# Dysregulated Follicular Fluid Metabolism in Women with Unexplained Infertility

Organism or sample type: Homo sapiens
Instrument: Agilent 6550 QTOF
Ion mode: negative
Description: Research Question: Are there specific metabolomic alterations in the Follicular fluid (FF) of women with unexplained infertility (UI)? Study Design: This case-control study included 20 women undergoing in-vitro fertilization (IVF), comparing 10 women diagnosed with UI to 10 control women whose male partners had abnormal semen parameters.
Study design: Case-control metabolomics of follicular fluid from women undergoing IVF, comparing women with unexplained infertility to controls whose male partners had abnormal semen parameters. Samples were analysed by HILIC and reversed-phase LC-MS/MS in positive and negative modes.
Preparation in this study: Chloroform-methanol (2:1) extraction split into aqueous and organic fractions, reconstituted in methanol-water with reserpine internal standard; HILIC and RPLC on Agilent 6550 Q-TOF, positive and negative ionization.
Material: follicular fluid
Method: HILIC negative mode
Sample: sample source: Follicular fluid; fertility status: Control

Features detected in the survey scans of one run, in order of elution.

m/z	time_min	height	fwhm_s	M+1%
847.6320	1.86	2.0e5	54	46
311.1626	1.86	2.8e4	29	19
347.2525	1.86	2.8e4	16	23
709.4942	1.86	1.7e4	41	38
557.4482	1.86	1.7e4	28	43
393.2702	1.86	1.1e4	46	24
835.6206	1.86	6.9e3	54	-
325.2680	1.86	5.4e3	16	-
365.2392	1.86	5.2e3	50	28
726.5272	1.86	5.0e3	54	40
187.0031	1.86	4.5e3	16	-
659.5027	1.86	4.4e3	46	43
345.2364	1.86	4.2e3	21	-
395.1826	1.86	4.0e3	21	-
807.5823	1.86	3.3e3	32	-
383.2297	1.86	3.2e3	21	-
716.5665	1.86	2.7e3	36	-
349.2646	1.86	2.1e3	16	-
733.5335	1.86	2.0e3	58	-
249.0326	1.94	1.1e4	36	-
323.2523	1.94	1.0e4	16	22
297.1469	1.94	8.6e3	24	24
559.4619	1.94	8.1e3	24	33
321.2368	1.94	7.1e3	24	-
861.6432	1.94	4.1e3	41	-
495.3959	1.94	2.4e3	20	-
561.4767	1.94	2.3e3	24	-
555.4327	1.94	2.0e3	16	-
844.6283	2.00	3.7e4	16	-
367.1516	2.00	3.5e4	20	22
299.2525	2.00	7.8e3	20	-
297.2372	2.00	7.1e3	20	-
714.4970	2.00	4.3e3	53	46
698.4992	2.00	2.6e3	46	54
716.5120	2.00	2.3e3	88	61
612.3691	2.00	1.9e3	28	-
868.5498	2.08	3.9e4	29	-
595.4840	2.08	2.7e4	22	34
593.4682	2.08	1.7e4	17	38
575.4581	2.08	1.3e4	25	35
577.4733	2.08	7.3e3	30	37
573.4440	2.08	6.1e3	22	37
866.5315	2.08	6.0e3	29	-
549.4428	2.08	5.5e3	25	-
912.6438	2.08	5.3e3	33	-
600.3785	2.08	4.6e3	30	-
521.4110	2.08	4.3e3	14	-
501.3853	2.08	2.7e3	20	-
591.4518	2.08	2.6e3	17	-
910.6251	2.08	2.5e3	21	-
271.2221	2.08	2.4e3	28	-
914.6437	2.08	2.3e3	91	59
697.4759	2.08	2.1e3	20	-
586.3398	2.08	1.7e3	88	-
845.5553	2.14	8.4e4	28	-
870.5581	2.14	2.9e4	33	-
850.5510	2.14	2.5e4	29	-
878.5759	2.14	8.9e3	28	-
585.3489	2.14	6.7e3	12	-
882.5982	2.14	2.9e3	38	58
810.5486	2.14	2.5e3	44	48
921.0150	2.14	2.2e3	36	-
939.0146	2.14	2.1e3	38	-
991.0206	2.14	2.1e3	21	-
889.0169	2.14	2.1e3	84	-
935.0151	2.14	2.1e3	24	-
957.0201	2.14	2.1e3	49	-
941.0173	2.14	2.1e3	68	-
973.0217	2.14	2.0e3	28	-
953.0198	2.14	1.9e3	41	-
913.0217	2.14	1.9e3	102	-
881.0187	2.14	1.8e3	145	-
919.0202	2.14	1.8e3	168	-
975.0220	2.14	1.8e3	175	-
869.0142	2.14	1.8e3	197	-
879.0196	2.14	1.8e3	109	-
867.0120	2.14	1.8e3	45	-
907.0115	2.14	1.8e3	54	-
963.0244	2.14	1.7e3	94	-
877.0184	2.14	1.7e3	159	-
909.0192	2.14	1.7e3	142	-
875.0089	2.14	1.7e3	54	-
901.0171	2.14	1.7e3	223	-
831.0051	2.14	1.7e3	40	-
827.0145	2.14	1.7e3	109	-
826.5488	2.23	6.0e4	29	45
854.5777	2.23	4.1e4	29	47
838.9277	2.23	2.1e4	13	-
856.5909	2.23	1.9e4	36	49
852.5588	2.23	1.8e4	28	43
830.5772	2.28	6.1e4	38	45
828.5611	2.28	4.9e4	33	-
877.4883	2.28	2.8e3	98	-
802.5488	2.35	1.0e5	32	42
804.5613	2.35	5.0e4	32	35
798.5422	2.35	5.2e3	47	-
808.5463	2.35	3.4e3	59	-
773.5693	2.35	1.9e3	48	-
860.5043	2.35	1.8e3	98	-
852.4849	2.40	8.4e3	34	40
